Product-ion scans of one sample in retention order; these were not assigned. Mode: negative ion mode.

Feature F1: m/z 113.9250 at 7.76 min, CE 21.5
{68.9943, 20}
{69.9976, 19}
{70.9315, 3}
{97.9300, 12}
{113.9249, 100}

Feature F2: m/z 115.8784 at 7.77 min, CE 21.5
{99.9244, 100}
{115.8771, 5}

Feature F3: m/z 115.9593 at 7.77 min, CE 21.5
{99.9244, 100}
{115.9610, 5}

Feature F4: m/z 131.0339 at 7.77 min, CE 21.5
{70.0149, 14}
{70.0191, 8}
{85.0644, 6}
{87.0438, 17}
{98.9375, 7}
{99.9244, 28}
{113.9249, 100}
{131.0338, 9}

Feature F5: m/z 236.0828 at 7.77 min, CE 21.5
{70.0724, 45}
{70.0768, 44}
{87.9237, 15}
{91.9300, 30}
{103.9189, 47}
{145.9297, 17}
{146.9370, 13}
{174.0088, 29}
{176.0247, 75}
{178.0399, 100}
{190.9269, 16}
{199.8493, 12}
{236.0832, 25}

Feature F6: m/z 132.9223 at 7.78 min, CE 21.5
{100.9322, 11}
{115.9194, 100}
{132.9223, 17}

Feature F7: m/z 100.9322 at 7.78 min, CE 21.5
{99.9244, 25}
{100.9000, 1}
{100.9247, 21}
{100.9322, 100}
{100.9675, 1}

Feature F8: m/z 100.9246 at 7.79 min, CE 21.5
{99.9244, 28}
{100.8974, 1}
{100.9247, 25}
{100.9322, 100}
{100.9638, 1}

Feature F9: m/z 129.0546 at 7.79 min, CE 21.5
{50.8996, 12}
{51.0560, 10}
{84.9371, 19}
{84.9836, 25}
{85.0279, 39}
{97.9296, 15}
{99.9244, 100}
{129.0544, 35}

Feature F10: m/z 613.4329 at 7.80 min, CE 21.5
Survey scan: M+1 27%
{70.0755, 78}
{77.9402, 8}
{97.0645, 50}
{111.0803, 27}
{119.0164, 8}
{125.0958, 39}
{145.0860, 12}
{159.0649, 9}
{159.1017, 9}
{229.1080, 11}
{255.2330, 36}
{375.2033, 67}
{456.4098, 8}
{471.3311, 47}
{485.3473, 31}
{499.3636, 25}
{613.4307, 100}

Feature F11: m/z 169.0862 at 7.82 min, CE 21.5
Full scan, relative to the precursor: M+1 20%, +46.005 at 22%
{70.9859, 20}
{71.0489, 9}
{74.9823, 4}
{97.0641, 7}
{98.0677, 6}
{125.0596, 7}
{125.0959, 100}
{169.0865, 49}

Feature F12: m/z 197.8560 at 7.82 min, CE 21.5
{97.9301, 3}
{104.9753, 2}
{175.0706, 2}
{194.1253, 3}
{197.8560, 100}

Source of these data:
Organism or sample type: Solanum lycopersicum
MS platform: Thermo Q Exactive Plus Orbitrap
Preparation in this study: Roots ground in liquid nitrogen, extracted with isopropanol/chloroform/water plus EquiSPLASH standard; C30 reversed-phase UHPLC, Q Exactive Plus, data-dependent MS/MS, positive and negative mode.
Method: C30 reversed phase, negative mode
Treatment: control (no waterlogging)
Strain: Moneymaker
Material: roots
Extract: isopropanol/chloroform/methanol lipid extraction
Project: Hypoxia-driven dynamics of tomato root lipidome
